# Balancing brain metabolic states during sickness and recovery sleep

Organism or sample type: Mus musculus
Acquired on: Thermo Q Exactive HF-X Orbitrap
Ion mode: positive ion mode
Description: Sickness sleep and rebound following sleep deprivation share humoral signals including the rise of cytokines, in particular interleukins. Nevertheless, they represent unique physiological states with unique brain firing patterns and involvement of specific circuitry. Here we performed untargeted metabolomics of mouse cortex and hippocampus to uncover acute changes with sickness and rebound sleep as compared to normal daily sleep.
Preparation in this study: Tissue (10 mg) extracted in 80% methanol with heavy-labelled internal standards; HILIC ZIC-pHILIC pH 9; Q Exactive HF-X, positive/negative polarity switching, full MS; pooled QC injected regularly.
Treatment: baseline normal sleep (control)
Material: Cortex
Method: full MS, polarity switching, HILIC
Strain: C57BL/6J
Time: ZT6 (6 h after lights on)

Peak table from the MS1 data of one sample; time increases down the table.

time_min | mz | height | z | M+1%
13.39 | 132.1019 | 2.5e6 | - | -
13.39 | 147.1128 | 2.4e6 | - | -
13.39 | 193.9927 | 4.0e5 | - | -
13.41 | 130.0862 | 1.8e6 | - | -
13.41 | 176.9915 | 5.5e5 | - | -
13.41 | 193.9761 | 2.8e5 | - | -
13.41 | 352.8817 | 2.7e5 | - | -
13.43 | 176.9523 | 7.4e5 | - | -
13.44 | 104.0706 | 5.3e6 | - | -
13.44 | 135.1015 | 3.1e6 | - | -
13.44 | 212.0701 | 3.1e5 | - | -
13.46 | 122.0811 | 2.9e6 | - | -
13.46 | 171.1128 | 2.7e6 | - | -
13.50 | 155.1270 | 3.7e6 | - | -
13.50 | 130.0863 | 3.4e6 | 1 | 6
13.50 | 499.0402 | 1.6e6 | 1 | 12
13.50 | 84.0808 | 1.5e6 | - | -
13.50 | 90.0946 | 6.3e5 | - | -
13.50 | 323.0763 | 4.8e5 | - | -
13.52 | 137.1034 | 1.3e6 | - | -
13.52 | 675.0040 | 6.9e5 | - | -
13.52 | 683.0180 | 3.5e5 | - | -
13.52 | 212.1197 | 3.3e5 | - | -
13.52 | 194.0195 | 2.9e5 | - | -
13.52 | 352.9884 | 2.6e5 | - | -
13.54 | 507.0545 | 7.9e5 | - | -
13.54 | 850.9678 | 3.5e5 | - | -
13.56 | 124.0968 | 2.0e6 | - | -
13.59 | 122.0811 | 2.9e6 | - | -
13.59 | 176.9670 | 8.7e5 | - | -
13.59 | 212.0902 | 4.5e5 | - | -
13.61 | 198.9532 | 3.6e6 | - | -
13.61 | 98.9841 | 1.4e6 | - | -
13.63 | 352.9478 | 4.7e5 | - | -
13.63 | 212.1010 | 4.7e5 | - | -
13.63 | 194.0030 | 4.2e5 | - | -
13.67 | 176.9521 | 7.3e5 | - | -
13.67 | 212.0701 | 3.3e5 | - | -
13.67 | 122.0762 | 2.9e5 | - | -
13.67 | 193.9760 | 2.8e5 | - | -
13.67 | 352.8814 | 2.5e5 | - | -
13.69 | 171.1128 | 2.7e6 | - | -
13.69 | 130.5895 | 4.9e5 | - | -
13.69 | 193.9927 | 3.2e5 | - | -
13.71 | 433.8964 | 2.4e6 | - | -
13.71 | 768.7974 | 1.1e6 | 1 | 15
13.71 | 260.1715 | 3.1e5 | - | -
13.73 | 198.9531 | 3.1e6 | - | -
13.73 | 592.8336 | 3.1e6 | - | -
13.73 | 274.9591 | 1.2e6 | - | -
13.73 | 944.7612 | 5.6e5 | - | -
13.73 | 609.8602 | 4.1e5 | - | -
13.73 | 176.9784 | 3.0e5 | - | -
13.73 | 832.7324 | 2.6e5 | - | -
13.73 | 738.0119 | 2.6e5 | - | -
13.74 | 98.9841 | 1.5e6 | - | -
13.74 | 434.8916 | 4.8e5 | - | -
13.74 | 194.0041 | 2.8e5 | - | -
13.76 | 122.0811 | 2.9e6 | - | -
13.76 | 132.1019 | 2.4e6 | - | -
13.76 | 144.9821 | 1.9e6 | - | -
13.76 | 417.8649 | 1.3e6 | - | -
13.76 | 593.8279 | 4.2e5 | - | -
13.78 | 194.0845 | 4.2e6 | - | -
13.78 | 114.0662 | 2.2e6 | 1 | 5
13.78 | 176.9896 | 6.7e5 | - | -
13.82 | 689.8265 | 8.5e5 | - | -
13.84 | 513.8628 | 3.1e6 | - | -
13.84 | 354.9253 | 1.3e6 | - | -
13.84 | 848.7638 | 9.8e5 | - | -
13.84 | 672.7997 | 7.0e5 | - | -
13.84 | 176.9906 | 6.8e5 | - | -
13.84 | 496.8361 | 5.1e5 | - | -
13.84 | 339.9032 | 2.6e5 | - | -
13.88 | 135.1015 | 3.1e6 | - | -
13.88 | 160.0757 | 4.5e5 | - | -
13.91 | 130.0975 | 3.5e5 | - | -
13.93 | 176.9521 | 7.7e5 | - | -
13.93 | 212.0701 | 3.3e5 | - | -
13.93 | 158.0924 | 2.9e5 | - | -
13.93 | 193.9759 | 2.7e5 | - | -
13.93 | 352.8811 | 2.7e5 | - | -
13.95 | 135.1015 | 3.1e6 | - | -
13.95 | 176.9669 | 8.5e5 | - | -
13.95 | 184.1303 | 4.0e5 | - | -
13.97 | 194.0845 | 3.9e6 | - | -
13.97 | 176.1161 | 4.0e5 | - | -
13.99 | 184.1239 | 1.2e6 | - | -
13.99 | 352.9230 | 5.1e5 | - | -
14.01 | 171.1128 | 2.4e6 | - | -
14.01 | 212.0895 | 4.1e5 | - | -
14.01 | 213.0947 | 3.7e5 | - | -
14.04 | 198.9532 | 3.7e6 | - | -
14.06 | 124.0968 | 2.1e6 | - | -
14.06 | 176.9771 | 4.1e5 | - | -
14.14 | 158.9607 | 3.9e6 | - | -
14.14 | 176.9522 | 7.3e5 | - | -
14.14 | 536.8843 | 6.4e5 | - | -
14.14 | 352.8812 | 2.9e5 | - | -
14.14 | 193.9759 | 2.5e5 | - | -
